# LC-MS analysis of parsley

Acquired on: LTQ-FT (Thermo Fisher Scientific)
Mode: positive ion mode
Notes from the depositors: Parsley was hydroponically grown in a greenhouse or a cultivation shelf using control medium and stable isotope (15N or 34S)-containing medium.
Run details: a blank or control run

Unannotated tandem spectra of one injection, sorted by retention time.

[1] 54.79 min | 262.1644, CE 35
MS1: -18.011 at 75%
m/z	height
116.134	14.3
126.900	7.2
131.033	3.4
146.064	6.8
165.158	4.2
167.040	4.2
171.214	3.5
172.221	8.6
185.146	10.1
206.256	32.7
212.803	2.3
215.993	2.3
217.970	4.7
219.185	3.3
220.981	7.8
226.231	58.4
227.057	60.9
231.924	5.5
234.155	8.6
244.301	100.0
245.098	45.6
246.196	7.0
247.106	12.5

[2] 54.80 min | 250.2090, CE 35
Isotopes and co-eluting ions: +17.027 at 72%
m/z	height
78.980	2.3
100.985	12.9
110.120	2.1
114.925	34.8
115.995	47.8
117.899	7.2
134.067	2.9
135.924	12.5
142.112	6.1
151.099	6.1
161.891	7.9
166.025	16.6
168.132	2.1
171.074	5.0
174.140	100.0
176.016	2.7
179.198	5.8
180.062	17.9
187.114	3.3
188.130	2.1
190.059	4.6
192.099	18.7
194.094	13.6
203.168	3.3
204.086	70.7
205.029	4.2
221.966	3.9
228.946	12.3
232.219	91.3
233.052	14.8
234.103	4.2

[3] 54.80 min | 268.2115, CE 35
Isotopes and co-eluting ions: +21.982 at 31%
m/z	height
111.115	2.4
155.965	3.0
168.862	2.0
179.134	3.0
193.819	3.1
204.981	3.6
208.131	3.6
208.964	2.9
209.926	8.2
222.068	2.3
223.061	4.4
226.177	2.6
226.999	15.3
232.032	3.1
235.768	5.7
244.878	6.1
250.181	29.8
251.133	100.0
251.987	7.6

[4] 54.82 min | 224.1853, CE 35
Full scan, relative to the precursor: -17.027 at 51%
m/z	height
178.059	2.5
182.913	64.9
200.959	3.1
207.023	100.0
208.022	13.8

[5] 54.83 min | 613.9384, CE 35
m/z	height
287.053	17.7
327.260	23.0
353.239	13.6
371.836	84.9
383.185	100.0
441.062	14.1
487.292	56.5
525.461	31.4
538.388	13.8
550.539	15.0
553.352	40.5
554.220	20.4
567.946	39.3
570.788	39.3
589.112	28.2
589.849	47.5
590.683	88.9
594.005	19.1
595.919	65.1
599.789	40.6

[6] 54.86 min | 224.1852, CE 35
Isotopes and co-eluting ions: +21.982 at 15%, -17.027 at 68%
m/z	height
178.144	2.1
182.934	77.6
207.108	100.0
208.078	17.5
210.000	2.1

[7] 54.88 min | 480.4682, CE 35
m/z	height
183.077	46.4
240.767	9.7
242.024	13.3
254.873	16.5
267.148	11.5
281.145	8.8
300.284	19.3
306.262	13.3
318.210	21.1
321.331	27.5
332.044	8.8
333.216	34.5
354.274	19.3
356.848	11.3
365.121	14.2
370.979	15.0
392.030	29.3
397.366	16.9
407.183	10.7
418.275	23.3
418.932	9.8
421.152	33.4
423.059	21.1
430.240	9.7
431.975	42.6
434.293	34.8
435.064	16.0
436.509	28.4
439.177	37.0
439.825	7.9
443.916	36.0
451.129	21.4
452.071	28.5
462.069	87.4
463.134	100.0
471.134	34.5

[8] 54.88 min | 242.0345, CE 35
m/z	height
79.048	4.3
81.029	12.2
95.072	3.4
97.127	6.6
99.083	4.3
106.061	3.4
109.103	17.3
113.057	2.6
116.927	5.1
120.023	5.0
120.986	12.0
123.103	6.2
135.115	10.4
149.105	6.9
156.177	10.9
157.133	3.0
178.172	3.5
178.985	6.4
179.956	6.5
183.108	13.3
185.212	8.7
187.235	7.8
196.071	6.6
198.202	8.6
199.093	6.2
200.977	45.8
205.133	25.6
207.186	9.7
213.011	3.8
216.956	3.4
219.172	3.2
221.024	5.9
223.167	49.2
224.218	100.0
225.103	38.0
227.020	3.4

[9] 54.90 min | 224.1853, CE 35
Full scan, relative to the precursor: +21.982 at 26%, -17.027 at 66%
m/z	height
182.888	67.5
200.785	4.8
206.244	10.7
207.087	100.0
208.084	15.9

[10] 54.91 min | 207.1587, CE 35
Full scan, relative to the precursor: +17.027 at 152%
m/z	height
88.979	24.3
106.859	2.2
132.959	50.4
145.060	35.0
150.982	100.0
189.152	8.2

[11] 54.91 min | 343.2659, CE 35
m/z	height
284.351	2.1
307.224	3.7
325.250	100.0

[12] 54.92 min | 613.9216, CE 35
m/z	height
222.212	46.1
238.131	42.3
255.217	24.1
270.982	90.1
283.074	80.9
323.239	51.7
363.236	43.4
398.986	35.2
452.302	58.8
497.080	26.9
507.327	24.1
526.969	40.6
529.013	91.7
533.311	32.3
550.125	100.0
550.745	35.2
553.425	35.2
576.286	24.2
